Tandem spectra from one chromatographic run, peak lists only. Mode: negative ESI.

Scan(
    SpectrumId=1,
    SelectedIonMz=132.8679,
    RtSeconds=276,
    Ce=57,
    peak_list=[(52.936,1),(79.924,1),(111.848,1),(132.868,100)]
)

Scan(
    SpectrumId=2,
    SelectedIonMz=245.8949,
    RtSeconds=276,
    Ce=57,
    peak_list=[(53.987,2),(61.988,100),(69.926,2),(122.016,2),(153.909,3),(199.902,19),(245.895,32)]
)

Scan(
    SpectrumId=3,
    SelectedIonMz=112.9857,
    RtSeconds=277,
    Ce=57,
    peak_list=[(68.996,100),(112.985,3)]
)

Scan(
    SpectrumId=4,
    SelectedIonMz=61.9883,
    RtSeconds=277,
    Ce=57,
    peak_list=[(61.988,100)]
)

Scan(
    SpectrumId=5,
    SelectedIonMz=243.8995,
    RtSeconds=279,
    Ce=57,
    peak_list=[(61.988,100),(89.926,3),(103.920,4),(105.918,1),(105.925,1),(151.914,2),(197.907,17),(215.920,2),(243.900,37)]
)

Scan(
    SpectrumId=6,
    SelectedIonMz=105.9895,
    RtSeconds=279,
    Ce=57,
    peak_list=[(59.996,100),(74.282,2),(79.107,2),(87.279,3),(105.989,11)]
)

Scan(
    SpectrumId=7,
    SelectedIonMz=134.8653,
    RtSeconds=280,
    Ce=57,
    peak_list=[(86.865,1),(134.865,100)]
)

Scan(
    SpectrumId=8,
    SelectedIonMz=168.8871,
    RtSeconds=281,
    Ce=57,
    peak_list=[(61.988,19),(122.866,1),(122.894,100),(122.916,2)]
)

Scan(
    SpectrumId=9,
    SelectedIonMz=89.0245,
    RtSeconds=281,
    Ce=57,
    peak_list=[(84.975,7),(89.024,100)]
)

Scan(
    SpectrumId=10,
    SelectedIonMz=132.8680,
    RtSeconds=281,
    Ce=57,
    peak_list=[(54.900,1),(132.868,100)]
)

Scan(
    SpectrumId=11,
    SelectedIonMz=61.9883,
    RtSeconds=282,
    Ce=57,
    peak_list=[(61.988,100)]
)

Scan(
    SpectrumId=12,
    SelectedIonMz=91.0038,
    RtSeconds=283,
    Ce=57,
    peak_list=[(50.626,100)]
)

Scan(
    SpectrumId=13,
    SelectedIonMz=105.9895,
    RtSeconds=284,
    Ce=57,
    peak_list=[(54.757,2),(59.996,100),(77.956,2),(105.990,13)]
)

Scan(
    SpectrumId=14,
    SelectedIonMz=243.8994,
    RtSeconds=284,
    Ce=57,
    peak_list=[(61.988,100),(89.926,2),(103.920,3),(151.914,2),(197.907,18),(215.920,2),(243.900,40)]
)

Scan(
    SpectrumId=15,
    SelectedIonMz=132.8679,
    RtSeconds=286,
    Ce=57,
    peak_list=[(59.991,1),(132.868,100)]
)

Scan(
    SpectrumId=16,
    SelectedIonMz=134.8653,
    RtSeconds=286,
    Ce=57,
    peak_list=[(134.048,1),(134.841,2),(134.866,100),(134.897,1)]
)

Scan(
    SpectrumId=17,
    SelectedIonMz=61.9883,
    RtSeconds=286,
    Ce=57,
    peak_list=[(61.988,100)]
)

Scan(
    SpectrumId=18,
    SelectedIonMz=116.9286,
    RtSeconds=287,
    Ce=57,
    peak_list=[(73.030,85),(99.009,8),(99.926,75),(102.136,2),(116.929,100)]
)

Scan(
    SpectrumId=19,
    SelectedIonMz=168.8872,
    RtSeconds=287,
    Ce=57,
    peak_list=[(61.988,19),(122.871,1),(122.894,100),(123.895,1)]
)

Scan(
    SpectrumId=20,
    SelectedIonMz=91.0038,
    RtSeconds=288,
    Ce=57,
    peak_list=[(50.815,100),(54.720,95),(64.960,100)]
)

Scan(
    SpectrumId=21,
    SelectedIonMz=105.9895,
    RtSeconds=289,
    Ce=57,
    peak_list=[(59.996,100),(90.985,2),(105.990,12)]
)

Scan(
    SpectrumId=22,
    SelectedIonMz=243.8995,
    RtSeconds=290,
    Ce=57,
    peak_list=[(61.988,100),(89.926,2),(103.920,3),(151.914,3),(197.907,18),(215.920,2),(243.900,38)]
)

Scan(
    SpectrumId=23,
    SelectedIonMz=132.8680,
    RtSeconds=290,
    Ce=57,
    peak_list=[(56.005,1),(128.876,1),(132.868,100)]
)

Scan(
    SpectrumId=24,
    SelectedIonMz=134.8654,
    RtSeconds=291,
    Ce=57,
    peak_list=[(92.026,1),(134.865,100)]
)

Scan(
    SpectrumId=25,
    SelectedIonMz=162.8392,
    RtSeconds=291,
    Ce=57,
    peak_list=[(61.988,16),(83.991,2),(100.114,2),(148.982,2),(162.839,100)]
)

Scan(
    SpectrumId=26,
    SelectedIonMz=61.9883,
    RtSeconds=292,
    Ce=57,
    peak_list=[(61.988,100)]
)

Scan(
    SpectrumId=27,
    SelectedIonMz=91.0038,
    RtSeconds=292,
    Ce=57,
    peak_list=[(54.140,85),(57.855,81),(58.187,76),(61.163,100),(61.341,91),(66.332,75),(66.550,77),(72.316,79),(73.330,76),(76.294,90),(78.709,76),(81.753,77),(86.182,79),(87.859,86)]
)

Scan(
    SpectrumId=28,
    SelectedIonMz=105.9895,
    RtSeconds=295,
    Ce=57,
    peak_list=[(59.571,2),(59.912,2),(59.996,100),(100.273,2),(105.990,13)]
)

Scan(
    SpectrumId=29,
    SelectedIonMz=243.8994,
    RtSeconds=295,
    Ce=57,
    peak_list=[(61.988,100),(75.949,1),(89.926,2),(103.920,3),(151.914,3),(197.907,16),(215.919,1),(243.900,35)]
)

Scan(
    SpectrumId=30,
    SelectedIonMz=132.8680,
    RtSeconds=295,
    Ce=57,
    peak_list=[(132.844,1),(132.868,100),(132.897,1),(133.067,1)]
)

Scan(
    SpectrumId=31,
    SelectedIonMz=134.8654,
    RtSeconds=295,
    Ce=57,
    peak_list=[(97.947,1),(97.955,1),(123.001,1),(134.865,100)]
)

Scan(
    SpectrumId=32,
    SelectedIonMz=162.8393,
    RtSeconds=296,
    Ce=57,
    peak_list=[(61.988,15),(86.042,2),(144.152,2),(162.839,100)]
)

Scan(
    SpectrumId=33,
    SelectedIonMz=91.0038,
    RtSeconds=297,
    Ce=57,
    peak_list=[(67.967,88),(77.651,100),(87.633,85)]
)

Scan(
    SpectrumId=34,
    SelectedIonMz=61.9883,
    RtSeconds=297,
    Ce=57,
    peak_list=[(61.988,100)]
)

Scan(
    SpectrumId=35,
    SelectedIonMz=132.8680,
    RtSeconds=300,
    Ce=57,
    peak_list=[(113.039,1),(128.991,1),(132.868,100)]
)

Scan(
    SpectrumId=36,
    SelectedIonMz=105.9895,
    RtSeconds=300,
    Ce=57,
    peak_list=[(58.308,2),(59.996,100),(79.581,2),(81.025,2),(88.282,2),(105.989,12)]
)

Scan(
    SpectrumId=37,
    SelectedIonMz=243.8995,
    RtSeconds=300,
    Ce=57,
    peak_list=[(61.988,100),(89.926,3),(103.920,3),(151.914,2),(197.906,18),(215.921,2),(243.900,43)]
)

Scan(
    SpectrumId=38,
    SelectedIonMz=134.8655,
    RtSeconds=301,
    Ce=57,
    peak_list=[(134.047,1),(134.832,1),(134.841,1),(134.845,1),(134.865,100),(134.895,1)]
)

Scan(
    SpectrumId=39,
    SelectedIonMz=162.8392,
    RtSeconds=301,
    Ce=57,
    peak_list=[(61.988,12),(66.010,2),(135.034,1),(162.839,100)]
)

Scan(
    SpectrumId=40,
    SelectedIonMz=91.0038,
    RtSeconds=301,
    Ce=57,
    peak_list=[(54.073,87),(54.869,100),(55.939,77),(56.421,89),(59.513,83),(68.692,92),(71.203,98),(72.825,94)]
)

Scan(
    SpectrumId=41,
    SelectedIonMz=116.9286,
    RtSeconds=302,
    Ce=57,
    peak_list=[(73.030,100),(99.009,7),(99.926,63),(100.926,4),(116.929,96)]
)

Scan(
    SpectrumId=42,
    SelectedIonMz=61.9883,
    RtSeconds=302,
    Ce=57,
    peak_list=[(61.988,100)]
)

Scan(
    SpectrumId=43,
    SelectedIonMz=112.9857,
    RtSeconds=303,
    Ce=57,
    peak_list=[(68.996,100),(112.986,4)]
)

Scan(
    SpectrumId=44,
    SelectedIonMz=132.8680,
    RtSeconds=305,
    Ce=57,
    peak_list=[(132.838,1),(132.868,100),(132.892,1)]
)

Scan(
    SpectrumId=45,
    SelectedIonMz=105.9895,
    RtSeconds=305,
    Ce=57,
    peak_list=[(59.996,100),(83.987,2),(84.807,2),(86.473,2),(105.989,11)]
)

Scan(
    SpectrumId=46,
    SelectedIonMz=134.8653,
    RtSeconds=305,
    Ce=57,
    peak_list=[(117.965,1),(130.873,1),(134.865,100)]
)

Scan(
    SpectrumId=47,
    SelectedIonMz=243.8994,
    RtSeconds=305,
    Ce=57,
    peak_list=[(61.988,100),(83.987,1),(89.926,2),(103.921,3),(136.922,1),(140.838,1),(197.907,16),(215.920,2),(243.900,42)]
)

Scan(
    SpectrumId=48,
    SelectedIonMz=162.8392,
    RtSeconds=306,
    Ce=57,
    peak_list=[(61.988,7),(71.948,1),(83.989,1),(109.956,1),(162.839,100)]
)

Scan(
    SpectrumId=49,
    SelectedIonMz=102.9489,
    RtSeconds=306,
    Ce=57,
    peak_list=[(58.169,29),(64.001,31),(75.797,30),(87.925,100),(89.926,53)]
)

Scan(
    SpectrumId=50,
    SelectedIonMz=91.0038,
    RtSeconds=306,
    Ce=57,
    peak_list=[(57.049,97),(61.902,100),(62.088,90),(63.021,74),(67.891,90),(68.960,93),(73.960,91),(80.942,91)]
)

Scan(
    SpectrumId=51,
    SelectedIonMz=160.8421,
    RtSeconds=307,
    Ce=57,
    peak_list=[(60.934,1),(61.988,2),(96.865,1),(116.929,2),(160.842,100)]
)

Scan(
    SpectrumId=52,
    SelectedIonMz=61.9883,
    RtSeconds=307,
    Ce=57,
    peak_list=[(61.988,100)]
)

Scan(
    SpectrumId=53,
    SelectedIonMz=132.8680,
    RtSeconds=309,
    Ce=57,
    peak_list=[(83.993,1),(92.966,1),(132.868,100)]
)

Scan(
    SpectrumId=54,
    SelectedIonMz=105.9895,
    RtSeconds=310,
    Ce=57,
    peak_list=[(51.591,2),(59.924,2),(59.996,100),(105.990,14)]
)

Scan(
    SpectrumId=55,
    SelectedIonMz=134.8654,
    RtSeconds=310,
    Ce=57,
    peak_list=[(83.993,1),(134.865,100)]
)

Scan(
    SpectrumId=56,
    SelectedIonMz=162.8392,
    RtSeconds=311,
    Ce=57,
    peak_list=[(55.999,1),(61.988,7),(162.839,100)]
)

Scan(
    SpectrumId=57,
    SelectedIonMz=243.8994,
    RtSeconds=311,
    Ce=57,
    peak_list=[(59.927,2),(61.988,100),(89.926,2),(103.920,3),(160.177,2),(174.116,2),(197.907,15),(210.106,1),(221.980,1),(243.900,28)]
)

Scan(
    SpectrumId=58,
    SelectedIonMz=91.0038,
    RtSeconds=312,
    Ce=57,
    peak_list=[(63.123,99),(63.330,100)]
)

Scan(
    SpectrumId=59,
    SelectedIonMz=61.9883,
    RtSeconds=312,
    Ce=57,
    peak_list=[(61.988,100)]
)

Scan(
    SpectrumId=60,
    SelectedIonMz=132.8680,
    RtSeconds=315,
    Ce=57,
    peak_list=[(70.893,1),(104.900,1),(108.852,1),(132.868,100)]
)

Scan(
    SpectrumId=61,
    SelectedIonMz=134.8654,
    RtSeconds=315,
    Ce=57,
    peak_list=[(72.098,1),(134.865,100)]
)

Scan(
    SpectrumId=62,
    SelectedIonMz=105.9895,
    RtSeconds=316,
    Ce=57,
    peak_list=[(59.996,100),(67.090,2),(105.989,14)]
)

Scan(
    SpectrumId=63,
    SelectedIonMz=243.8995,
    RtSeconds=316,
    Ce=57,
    peak_list=[(58.950,2),(61.988,100),(80.977,2),(197.907,19),(221.969,3),(243.900,55)]
)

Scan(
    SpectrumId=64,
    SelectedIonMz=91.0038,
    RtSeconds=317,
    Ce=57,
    peak_list=[(55.326,98),(70.269,93),(83.356,100)]
)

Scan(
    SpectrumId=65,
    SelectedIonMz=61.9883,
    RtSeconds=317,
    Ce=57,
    peak_list=[(61.988,100)]
)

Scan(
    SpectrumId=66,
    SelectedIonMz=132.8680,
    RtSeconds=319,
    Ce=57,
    peak_list=[(59.925,1),(132.868,100)]
)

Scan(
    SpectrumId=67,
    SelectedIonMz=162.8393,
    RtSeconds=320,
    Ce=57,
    peak_list=[(61.988,6),(66.068,1),(162.839,100)]
)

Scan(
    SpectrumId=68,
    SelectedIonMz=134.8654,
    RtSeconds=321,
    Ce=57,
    peak_list=[(66.060,1),(134.865,100)]
)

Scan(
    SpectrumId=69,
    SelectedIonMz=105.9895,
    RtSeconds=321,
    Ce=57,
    peak_list=[(59.996,100),(70.474,2),(75.796,2),(105.989,10)]
)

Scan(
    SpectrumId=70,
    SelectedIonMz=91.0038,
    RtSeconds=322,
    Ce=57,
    peak_list=[(57.286,100),(66.080,86),(68.628,97),(72.718,85),(85.206,90)]
)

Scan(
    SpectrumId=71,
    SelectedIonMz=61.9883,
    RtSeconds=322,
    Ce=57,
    peak_list=[(61.988,100)]
)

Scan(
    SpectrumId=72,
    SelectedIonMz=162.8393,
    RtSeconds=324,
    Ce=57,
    peak_list=[(61.988,4),(90.102,1),(132.098,1),(162.839,100)]
)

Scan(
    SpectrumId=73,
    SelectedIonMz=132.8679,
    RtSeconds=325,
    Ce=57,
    peak_list=[(101.049,1),(132.868,100)]
)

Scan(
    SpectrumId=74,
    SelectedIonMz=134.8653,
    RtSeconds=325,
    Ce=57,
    peak_list=[(83.984,1),(134.865,100)]
)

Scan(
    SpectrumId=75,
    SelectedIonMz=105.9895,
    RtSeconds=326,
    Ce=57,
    peak_list=[(54.496,2),(59.996,100),(64.780,3),(67.594,2),(77.219,3),(105.990,9)]
)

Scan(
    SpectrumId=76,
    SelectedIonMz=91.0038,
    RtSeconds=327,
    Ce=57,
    peak_list=[(56.641,94),(63.159,98),(70.652,100)]
)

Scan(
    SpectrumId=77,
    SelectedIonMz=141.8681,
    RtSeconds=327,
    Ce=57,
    peak_list=[(83.991,7),(85.095,8),(141.868,100)]
)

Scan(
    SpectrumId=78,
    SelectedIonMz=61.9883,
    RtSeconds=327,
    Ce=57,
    peak_list=[(61.988,100)]
)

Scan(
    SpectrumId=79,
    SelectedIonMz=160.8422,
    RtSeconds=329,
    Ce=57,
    peak_list=[(61.988,1),(160.842,100)]
)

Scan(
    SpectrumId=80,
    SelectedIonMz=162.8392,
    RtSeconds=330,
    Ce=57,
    peak_list=[(61.988,5),(63.006,1),(97.891,1),(117.084,1),(162.839,100)]
)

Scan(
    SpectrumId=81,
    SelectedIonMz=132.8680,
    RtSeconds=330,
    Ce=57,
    peak_list=[(56.023,1),(132.868,100)]
)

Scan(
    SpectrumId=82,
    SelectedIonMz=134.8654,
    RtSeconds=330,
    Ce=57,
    peak_list=[(134.047,1),(134.836,1),(134.865,100),(134.890,1)]
)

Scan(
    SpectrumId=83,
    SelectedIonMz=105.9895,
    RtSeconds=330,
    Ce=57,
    peak_list=[(52.530,3),(59.996,100),(65.908,3),(92.329,3),(105.989,13)]
)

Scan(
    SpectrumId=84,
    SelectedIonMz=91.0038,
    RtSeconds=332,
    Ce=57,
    peak_list=[(57.990,91),(60.333,100),(70.069,94),(78.954,90),(79.498,97)]
)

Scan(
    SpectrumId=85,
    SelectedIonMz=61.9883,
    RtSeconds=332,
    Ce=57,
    peak_list=[(61.988,100)]
)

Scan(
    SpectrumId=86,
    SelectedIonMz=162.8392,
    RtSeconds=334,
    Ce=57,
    peak_list=[(61.988,5),(118.993,1),(162.839,100)]
)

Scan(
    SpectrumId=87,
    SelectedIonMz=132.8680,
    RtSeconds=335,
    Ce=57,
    peak_list=[(71.013,1),(132.868,100)]
)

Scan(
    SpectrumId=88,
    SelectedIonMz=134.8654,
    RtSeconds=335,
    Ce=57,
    peak_list=[(59.078,1),(92.026,1),(134.865,100)]
)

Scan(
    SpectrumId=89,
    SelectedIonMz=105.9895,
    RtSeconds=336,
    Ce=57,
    peak_list=[(59.286,3),(59.996,100),(105.989,12)]
)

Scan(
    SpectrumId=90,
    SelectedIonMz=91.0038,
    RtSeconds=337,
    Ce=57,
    peak_list=[(60.014,100)]
)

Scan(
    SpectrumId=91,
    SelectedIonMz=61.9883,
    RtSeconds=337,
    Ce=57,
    peak_list=[(61.988,100)]
)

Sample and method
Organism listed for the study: Eggerthella lenta
Mass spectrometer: Thermo Q Exactive HF hybrid Orbitrap
Sample: chromatography: HILIC; ACQUITY UPLC BEH Amide (150 x 2.1mm,1.7um); time: 56; strain: c
Data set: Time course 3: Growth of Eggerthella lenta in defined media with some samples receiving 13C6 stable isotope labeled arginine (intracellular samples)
